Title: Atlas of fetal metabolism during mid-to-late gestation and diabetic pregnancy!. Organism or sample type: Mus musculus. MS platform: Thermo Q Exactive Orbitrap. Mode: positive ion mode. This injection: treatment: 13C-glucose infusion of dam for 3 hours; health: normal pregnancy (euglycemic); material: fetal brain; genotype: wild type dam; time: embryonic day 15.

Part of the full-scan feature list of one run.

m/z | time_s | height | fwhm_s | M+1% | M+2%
306.180 | 203 | 9.1e3 | 19 | - | -
220.083 | 206 | 1.6e5 | 51 | 10 | -
212.090 | 206 | 1.5e5 | 42 | - | -
220.028 | 206 | 9.4e4 | 38 | - | -
220.103 | 206 | 6.5e4 | 48 | - | -
134.072 | 206 | 4.5e4 | 16 | - | -
346.072 | 206 | 2.6e4 | 45 | - | -
74.060 | 206 | 2.6e4 | 159 | - | -
242.059 | 206 | 1.7e4 | 16 | - | -
184.096 | 209 | 1.3e5 | 51 | 12 | -
246.113 | 209 | 1.3e5 | 51 | - | -
324.090 | 209 | 8.8e4 | 48 | - | -
257.112 | 209 | 3.2e4 | 35 | - | -
479.190 | 209 | 2.7e4 | 45 | - | -
173.092 | 209 | 2.0e4 | 128 | - | -
215.102 | 209 | 1.9e4 | 105 | - | -
346.159 | 209 | 1.9e4 | 48 | - | -
265.175 | 209 | 1.8e4 | 38 | - | -
191.102 | 209 | 1.5e4 | 26 | - | -
178.035 | 209 | 1.4e4 | 112 | - | -
305.123 | 209 | 1.2e4 | 26 | - | -
221.058 | 209 | 1.2e4 | 19 | - | -
118.072 | 209 | 9.3e3 | 26 | - | -
114.055 | 213 | 1.6e5 | 22 | - | -
220.032 | 213 | 1.0e5 | 29 | - | -
90.055 | 213 | 9.7e4 | 41 | - | -
182.055 | 213 | 8.4e4 | 41 | - | -
220.206 | 213 | 8.2e4 | 26 | - | -
220.131 | 213 | 4.5e4 | 51 | - | -
98.023 | 213 | 2.9e4 | 51 | - | -
203.110 | 213 | 2.8e4 | 48 | - | -
175.107 | 213 | 2.5e4 | 74 | - | -
189.148 | 213 | 1.7e4 | 80 | - | -
427.153 | 213 | 1.7e4 | 45 | - | -
311.126 | 213 | 1.7e4 | 51 | - | -
99.055 | 213 | 1.0e4 | 38 | - | -
391.959 | 213 | 1.0e4 | 26 | - | -
154.086 | 213 | 9.3e3 | 32 | - | -
245.148 | 216 | 1.7e5 | 67 | 12 | -
276.179 | 216 | 1.4e5 | 79 | - | -
245.094 | 216 | 8.7e4 | 48 | 22 | -
242.112 | 216 | 7.2e4 | 41 | - | -
139.050 | 216 | 6.2e4 | 51 | - | -
174.075 | 216 | 5.0e4 | 61 | - | -
182.047 | 216 | 4.1e4 | 38 | - | -
135.075 | 216 | 3.6e4 | 38 | - | -
220.093 | 216 | 2.4e4 | 26 | - | -
256.117 | 216 | 1.2e4 | 26 | - | -
192.086 | 219 | 2.2e5 | 38 | 18 | 9
146.081 | 219 | 1.8e5 | 45 | 12 | 13
171.076 | 219 | 9.5e4 | 48 | - | -
195.096 | 219 | 6.2e4 | 32 | - | -
342.201 | 219 | 3.9e4 | 124 | - | -
126.066 | 219 | 3.3e4 | 41 | - | -
355.171 | 219 | 2.3e4 | 16 | - | -
255.144 | 219 | 2.2e4 | 32 | - | -
156.065 | 219 | 2.1e4 | 67 | - | -
176.070 | 219 | 1.8e4 | 22 | - | -
132.082 | 219 | 1.2e4 | 26 | - | -
190.014 | 222 | 5.8e4 | 38 | - | -
258.169 | 222 | 4.4e4 | 19 | - | -
101.071 | 222 | 4.3e4 | 237 | - | -
126.022 | 222 | 4.2e4 | 32 | - | -
401.100 | 222 | 3.8e4 | 35 | - | -
186.075 | 222 | 3.7e4 | 38 | - | -
246.144 | 222 | 2.8e4 | 54 | - | -
423.082 | 222 | 2.8e4 | 38 | - | -
214.068 | 222 | 2.7e4 | 45 | - | -
205.118 | 222 | 2.7e4 | 38 | - | -
278.116 | 222 | 1.6e4 | 26 | - | -
469.194 | 222 | 1.5e4 | 26 | - | -
271.092 | 222 | 1.4e4 | 16 | - | -
171.100 | 222 | 1.3e4 | 26 | - | -
188.037 | 222 | 1.2e4 | 19 | - | -
144.065 | 225 | 1.8e5 | 61 | - | -
215.138 | 225 | 1.1e5 | 19 | - | -
220.144 | 225 | 1.0e5 | 45 | 17 | -
185.059 | 225 | 5.5e4 | 32 | - | -
211.996 | 225 | 4.7e4 | 38 | - | -
235.117 | 225 | 2.9e4 | 128 | - | -
137.058 | 225 | 2.4e4 | 29 | - | -
328.138 | 225 | 2.3e4 | 48 | - | -
169.085 | 225 | 2.2e4 | 64 | - | -
139.042 | 225 | 2.1e4 | 22 | - | -
124.039 | 225 | 2.0e4 | 48 | - | -
416.026 | 225 | 1.5e4 | 57 | - | -
208.063 | 225 | 1.5e4 | 29 | - | -
137.132 | 225 | 1.3e4 | 32 | - | -
240.169 | 225 | 1.1e4 | 26 | - | -
132.025 | 225 | 1.1e4 | 29 | - | -
333.175 | 229 | 1.1e5 | 19 | - | -
212.059 | 229 | 9.6e4 | 16 | - | -
212.126 | 229 | 9.5e4 | 10 | - | -
120.065 | 229 | 7.4e4 | 45 | - | -
152.037 | 229 | 5.3e4 | 35 | - | -
228.268 | 229 | 5.2e4 | 41 | - | -
200.091 | 229 | 5.2e4 | 45 | - | -
136.048 | 229 | 4.1e4 | 35 | - | -
371.166 | 229 | 3.0e4 | 16 | - | -
234.981 | 229 | 2.7e4 | 44 | - | -
